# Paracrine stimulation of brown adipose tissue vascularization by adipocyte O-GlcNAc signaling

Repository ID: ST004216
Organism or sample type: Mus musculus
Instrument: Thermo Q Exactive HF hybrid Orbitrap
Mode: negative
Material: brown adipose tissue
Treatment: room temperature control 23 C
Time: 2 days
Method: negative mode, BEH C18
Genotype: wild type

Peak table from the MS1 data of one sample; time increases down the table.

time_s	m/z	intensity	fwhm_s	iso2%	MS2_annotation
566	512.299	2.3e6	2	4	LPC 14:0, C22H46NO7P [M+HCOO]-
566	386.237	1.2e6	3	3
566	687.279	4.2e5	3	8
566	154.824	3.9e5	3	-
566	297.243	3.9e5	4	7
567	568.269	2.9e6	3	5
567	586.316	9.4e5	2	7	LPC 20:5, C28H48NO7P [M+HCOO]-
567	538.314	8.9e5	3	5
567	595.289	4.2e6	3	5	LPI 18:2, C27H49O12P [M-H]-
567	544.267	1.2e6	3	4	C26H43NO9P-
567	424.247	3.3e5	3	-
568	498.263	3.7e6	3	4	LPE 20:5, C25H42NO7P [M-H]-
568	555.274	1.2e6	3	4	LPG 22:6, C28H45O9P [M-H]-
568	450.263	8.6e5	3	3
568	562.316	6.1e5	4	6	LPC 18:3, C26H48NO7P [M+HCOO]-
569	520.268	1.6e6	3	5	C24H43NO9P-
569	531.272	6.5e5	3	-	LPG 20:4, C26H45O9P [M-H]-
569	474.262	5.7e5	4	4	LPE 18:3, C23H42NO7P [M-H]-
570	507.272	1.5e7	3	4
570	275.201	3.0e6	3	2
570	112.986	5.4e5	6	-
571	621.306	3.6e5	3	-	LPI 20:3, C29H51O12P [M-H]-
572	271.228	5.2e6	3	1	C16H31O3-
573	538.314	5.8e6	3	4
573	435.252	3.3e5	3	-
573	606.302	3.2e5	3	-
574	251.201	3.1e6	3	-
574	450.263	1.0e7	3	2	LPE 16:1, C21H42NO7P [M-H]-
574	483.273	1.4e6	3	4	LPG 16:0, C22H45O9P [M-H]-
574	612.332	8.6e5	3	5	LPC 22:6, C30H50NO7P [M+HCOO]-
574	570.284	4.1e5	3	-
575	337.205	4.5e5	3	-
576	339.200	1.4e7	4	4
576	686.334	2.3e6	2	8
576	588.331	1.2e6	2	7	LPC 20:4, C28H50NO7P [M+HCOO]-
576	564.331	1.4e7	3	4	LPC 18:2, C26H50NO7P [M+HCOO]-
576	524.278	1.3e7	3	4
576	362.237	1.0e6	3	-
577	500.278	8.8e6	3	3
577	621.306	2.4e6	2	6	LPI 20:3, C29H51O12P [M-H]-
577	662.332	1.1e6	2	7
577	632.320	3.1e5	4	6
577	597.304	4.2e5	2	-
578	476.278	7.7e6	3	3
578	571.290	4.6e6	2	5	LPI 16:0, C25H49O12P [M-H]-
578	638.332	1.0e6	2	7
578	546.283	6.2e5	2	-
579	509.267	5.7e5	3	-
579	533.288	3.3e5	3	-
579	297.243	1.4e7	2	1	C18H33O3-
579	509.288	2.6e6	3	4
579	496.267	3.5e5	3	-
579	365.231	3.2e5	2	-
580	483.273	1.0e7	3	4	LPG 16:0, C22H45O9P [M-H]-
580	612.333	6.4e6	2	5	LPC 22:6, C30H50NO7P [M+HCOO]-
580	121.030	5.8e5	25	-
580	592.266	3.3e5	2	8
581	524.278	5.5e7	3	5	LPE 22:6, C27H44NO7P [M-H]-
581	588.331	6.6e6	2	5	LPC 20:4, C28H50NO7P [M+HCOO]-
581	131.072	5.8e5	4	-
582	461.267	3.7e6	3	3	C23H42O7P-
582	388.253	8.6e5	3	4
582	564.331	6.5e7	3	5	LPC 18:2, C26H50NO7P [M+HCOO]-
582	500.278	4.1e7	3	4
582	141.085	7.0e5	3	-
582	125.072	4.3e5	2	-
582	325.217	3.7e5	4	-
583	301.217	4.1e7	3	2	FA 20:5, C20H30O2 [M-H]-
583	504.309	9.0e5	3	-
583	75.306	4.2e5	3	-
583	476.278	4.0e7	3	3
583	597.304	2.3e6	3	6	LPI 18:1, C27H51O12P [M-H]-
583	119.071	4.2e5	3	-
584	227.202	3.7e6	3	-
585	277.217	4.4e7	3	1
585	522.283	1.1e6	3	-	C24H45NO9P-
585	544.265	5.5e5	2	-
585	326.270	3.5e5	2	-
585	509.288	1.3e7	3	4
586	345.205	4.2e5	4	-
586	590.346	3.7e5	2	-
587	540.330	4.5e6	3	4
587	502.293	4.6e5	3	-	LPE 20:3, C25H46NO7P [M-H]-
587	323.259	4.0e5	3	-
587	265.217	3.6e5	3	-
589	526.293	1.7e6	3	4	LPE 22:5, C27H46NO7P [M-H]-
590	321.210	6.3e5	2	-
590	110.976	6.0e5	2	-
590	464.338	3.3e5	3	3
590	253.217	4.3e7	3	1
590	325.184	2.5e6	3	3
590	339.200	2.5e6	3	3
590	311.169	2.1e6	3	4	C17H27O3S-
590	112.986	1.9e6	4	-
590	165.019	1.9e6	8	-
590	377.273	1.3e6	4	3
590	368.281	9.5e5	2	-
590	297.153	7.8e5	3	4	C16H25O3S-
590	746.514	5.4e5	12	12
590	299.223	4.9e5	3	-
590	352.286	3.9e5	2	-
590	219.984	3.6e5	4	25
591	321.205	8.9e5	4	-
591	481.332	4.4e5	2	-
591	391.288	3.4e5	5	11
592	437.267	3.3e6	2	3	C21H42O7P-
592	590.346	1.8e6	2	5	LPC 20:3, C28H52NO7P [M+HCOO]-
592	293.175	3.3e5	11	-
592	566.347	3.1e6	2	4	LPC 18:1, C26H52NO7P [M+HCOO]-
592	502.293	2.1e6	3	4	LPE 20:3, C25H46NO7P [M-H]-
592	463.283	1.6e6	2	-	C23H44O7P-
592	473.282	1.5e6	2	-	C28H42O4P-
593	608.318	3.7e5	4	-
593	540.330	2.8e7	3	4
593	315.233	9.7e5	3	-
594	327.233	2.2e8	3	2
594	81.810	2.3e6	2	-
594	655.474	1.8e6	2	12	C44H63O4-
594	283.243	1.7e6	2	2	C21H31-
594	460.283	9.8e5	3	-
594	526.293	9.5e5	2	-	LPE 22:5, C27H46NO7P [M-H]-
594	326.832	7.4e5	3	-
594	81.810	5.7e5	3	-
594	82.060	5.7e5	3	-
594	327.631	5.1e5	2	-
594	480.309	4.5e5	3	-
594	822.567	3.8e5	2	-
594	452.278	1.4e7	3	2	LPE 16:0, C21H44NO7P [M-H]-
594	395.220	1.5e6	5	3	C23H32NaO4-
594	363.210	3.9e5	3	31
595	599.320	1.4e6	3	-	LPI 18:0, C27H53O12P [M-H]-
596	463.283	3.0e6	3	3	C23H44O7P-
597	303.233	1.8e8	3	2	C20H32O2 [M-H]-
597	371.220	3.0e6	3	-
597	75.810	1.8e6	3	-
597	607.473	8.2e5	2	-	C40H63O4-
597	75.810	5.2e5	3	-
597	76.060	4.2e5	3	-
598	566.347	1.6e7	3	4	LPC 18:1, C26H52NO7P [M+HCOO]-
598	339.233	9.1e5	2	-
598	634.335	5.2e5	3	-
598	302.875	4.2e5	4	-
599	299.259	3.6e6	2	-	C18H35O3-
599	478.294	5.1e7	3	3	LPE 18:1, C23H46NO7P [M-H]-
599	165.019	2.3e6	3	-
599	347.220	9.9e5	4	-
599	278.917	8.7e5	3	-
599	279.551	5.9e5	4	-
599	279.547	5.2e5	4	-
599	119.575	5.1e5	3	-
599	399.275	3.4e5	3	-
600	279.233	4.8e8	3	2
600	311.168	5.9e6	3	4	C17H27O3S-
600	325.238	4.0e6	2	-
600	297.153	2.4e6	3	5	C16H25O3S-
600	559.473	1.8e6	3	9	C36H63O4-
600	112.986	1.1e6	3	-
600	802.563	1.0e6	10	15
600	70.060	1.0e6	3	-
600	546.280	8.1e5	3	-
600	219.984	7.7e5	4	32
600	830.594	7.0e5	11	15	PC 36:2, C44H84NO8P [M+HCOO]-
600	265.148	5.8e5	4	-
600	96.960	5.3e5	3	-
600	325.184	6.8e6	3	4
600	339.200	5.8e6	3	5
600	390.268	1.1e6	3	-
600	375.230	3.3e5	2	-
600	204.973	3.2e5	4	31
601	599.320	3.0e7	2	5	LPI 18:0, C27H53O12P [M-H]-
601	165.019	2.5e6	3	1
601	121.030	1.1e6	7	-
601	110.976	9.2e5	4	-
601	667.308	4.3e5	3	-
601	353.269	3.7e5	2	-
602	524.299	1.1e6	3	4	C24H47NO9P-
603	511.303	1.2e6	3	4	LPG 18:0, C24H49O9P [M-H]-
603	325.275	4.5e5	2	-
603	524.335	5.7e5	2	-
604	329.248	2.3e7	3	3	C22H33O2-
604	267.233	1.8e6	4	1
604	397.236	7.1e5	3	4
605	436.283	1.1e7	3	2	C21H43NO6P-
605	504.270	4.0e5	3	-
607	89.024	6.5e5	52	-
609	305.248	2.8e7	3	2	C20H34O2 [M-H]-
609	462.299	4.8e6	2	3	C23H46NO6P [M-H]-
609	325.184	1.7e6	6	4
609	311.169	1.6e6	6	4	C17H27O3S-
609	339.200	1.3e6	6	-
609	373.236	9.5e5	3	-	C21H34NaO4-
610	293.175	3.8e5	22	-
611	112.986	2.3e6	5	-
611	365.246	8.5e5	3	39
611	667.533	3.5e5	3	-
612	255.233	1.1e7	3	1
612	165.019	1.9e6	6	-
612	297.153	7.0e5	6	-	C16H25O3S-
612	323.220	6.2e5	4	-
612	375.275	3.7e5	3	-
612	293.248	4.5e5	3	-
613	112.986	1.8e6	3	-	C2F3O2-
614	465.298	3.8e5	3	-	C23H46O7P-
614	355.264	3.0e6	3	3
616	110.976	1.0e6	2	-
617	165.019	2.6e6	5	1
617	112.986	2.4e6	4	1	C2F3O2-
617	70.313	1.2e6	4	-
617	281.248	1.6e8	3	2
617	325.184	3.9e6	3	4
617	311.168	3.8e6	4	4	C17H27O3S-
617	339.200	2.8e6	3	4
617	327.254	2.2e6	3	2
617	377.273	1.8e6	14	3
617	297.153	1.5e6	4	5	C16H25O3S-
617	70.313	1.5e6	2	-
617	121.030	1.1e6	5	-
617	563.505	9.3e5	3	8
617	219.984	6.4e5	4	32
617	265.148	4.3e5	4	-
617	96.960	3.8e5	2	-
617	70.564	3.3e5	3	-
617	204.973	3.2e5	4	29
617	828.578	3.2e5	27	-
618	349.236	1.8e6	5	2
618	70.314	1.6e6	3	-
618	722.515	4.9e5	5	11
618	70.314	4.7e5	2	-
618	280.928	4.7e5	3	-
618	331.264	9.7e6	3	2
618	568.363	6.3e6	4	5	LPC 18:0, C26H54NO7P [M+HCOO]-
618	636.350	5.5e5	4	7
620	480.309	5.3e6	2	3
620	112.986	1.7e6	10	-	C2F3O2-
624	89.024	6.1e5	3	-
626	307.264	2.1e6	4	2
628	669.580	3.2e5	3	9	C39H77N2O6-
631	112.986	1.1e6	4	-	C2F3O2-
632	464.314	4.7e5	3	3	C23H47NO6P-
633	295.264	3.7e5	3	-
634	89.024	6.6e5	5	-
635	112.986	1.2e6	5	-	C2F3O2-
635	232.044	3.3e5	39	-
636	89.024	6.9e5	6	-
642	459.327	5.8e5	4	5
642	112.986	1.4e6	9	-	C2F3O2-
642	393.278	4.4e5	4	29
644	283.264	1.8e6	4	1
644	89.024	5.8e5	3	-
645	112.986	1.3e6	17	-	C2F3O2-
647	89.024	6.0e5	3	-
648	581.527	3.2e5	10	8	C35H69N2O4-
650	309.280	1.5e6	4	2
660	391.289	7.8e5	9	3
660	89.024	6.4e5	6	-
661	112.986	1.2e6	3	-	C2F3O2-
663	232.044	3.5e5	23	-
667	89.024	6.2e5	7	-
671	112.986	1.2e6	6	-	C2F3O2-
674	89.024	6.7e5	11	-
676	112.986	1.1e6	2	-	C2F3O2-
678	826.563	1.0e6	8	13
678	89.024	6.5e5	18	-
680	112.986	1.1e6	7	-	C2F3O2-
681	112.986	1.0e6	2	-	C2F3O2-
686	804.579	5.4e5	12	12
689	112.986	1.1e6	3	-
691	112.986	1.1e6	5	-
697	89.024	6.3e5	13	-
698	112.986	9.7e5	2	-
698	790.543	7.2e5	13	12	PE 40:6, C45H78NO8P [M-H]-
699	165.019	3.6e5	19	-
708	112.986	1.1e6	14	-	C2F3O2-
708	89.024	6.2e5	3	-
708	232.044	3.4e5	14	-
713	112.986	1.1e6	10	-	C2F3O2-
716	232.044	3.2e5	2	-
716	89.024	6.4e5	15	-
719	762.512	8.7e5	8	12	PE 38:6, C43H74NO8P [M-H]-
719	165.019	3.6e5	4	-
721	112.986	9.2e5	3	-
722	89.024	6.2e5	8	-
722	279.233	5.9e5	42	-
724	232.044	3.2e5	54	-
726	112.986	9.3e5	9	-
728	766.543	5.5e5	13	12
729	165.019	3.9e5	26	-
730	885.554	6.9e5	9	15	PI 38:4, C47H83O13P [M-H]-
734	89.024	6.1e5	11	-
737	826.563	3.5e5	9	13
738	112.986	9.1e5	6	-
738	89.024	5.8e5	2	-
740	788.527	8.2e5	9	-	PE 40:7, C45H76NO8P [M-H]-
742	89.024	6.1e5	5	-
744	112.986	8.2e5	13	-
747	112.986	7.6e5	3	-
748	830.595	2.1e6	15	12	PC 36:2, C44H84NO8P [M+HCOO]-
753	802.564	2.4e6	11	11
755	714.511	3.2e5	10	10	PE 34:2, C39H74NO8P [M-H]-
760	89.024	6.1e5	11	-
762	764.528	4.3e5	10	-	PE 38:5, C43H76NO8P [M-H]-
766	112.986	9.1e5	10	-	C2F3O2-
767	279.233	5.2e5	6	-
768	165.019	4.1e5	12	-
769	112.986	9.5e5	3	-	C2F3O2-
769	89.024	7.0e5	9	-
771	112.986	9.8e5	6	-	C2F3O2-
771	121.030	1.0e6	3	-
771	96.960	7.7e5	3	-
772	165.019	2.3e6	10	1
775	112.986	5.2e5	7	-	C2F3O2-
777	89.024	4.4e5	2	-
777	121.030	8.2e5	7	-
778	146.966	6.0e5	17	-
784	89.024	4.7e5	8	-
788	89.024	4.7e5	2	-
788	121.030	3.3e5	4	-
789	121.030	3.5e5	8	-
798	89.024	4.4e5	3	-	C3H5O3-
802	89.024	4.4e5	7	-
803	174.956	3.3e5	25	-
806	165.019	4.0e5	7	-
807	75.009	3.2e5	7	-
808	89.024	4.5e5	5	-
811	165.019	4.5e5	4	-
812	89.024	4.7e5	7	-
813	165.019	4.6e5	3	-
814	75.009	3.2e5	5	-
817	174.956	4.5e5	13	-
820	89.024	4.4e5	3	-
829	89.024	4.3e5	4	-
836	89.024	4.6e5	5	-	C3H5O3-
842	89.024	4.2e5	2	-
854	89.024	4.5e5	8	-
855	174.956	6.2e5	40	-
855	89.024	4.7e5	2	-
858	89.024	4.7e5	5	-
858	174.956	6.3e5	11	-
869	89.024	4.7e5	8	-	C3H5O3-
877	89.024	4.5e5	11	-
877	75.009	3.5e5	7	-
883	89.024	4.4e5	2	-	C3H5O3-
883	89.024	4.3e5	2	-	C3H5O3-
884	89.024	4.4e5	2	-	C3H5O3-
885	174.956	6.1e5	8	-
886	89.024	4.4e5	5	-	C3H5O3-
889	89.024	4.5e5	3	-
892	174.956	5.9e5	3	-
895	89.024	4.6e5	5	-	C3H5O3-
896	174.956	5.9e5	5	-
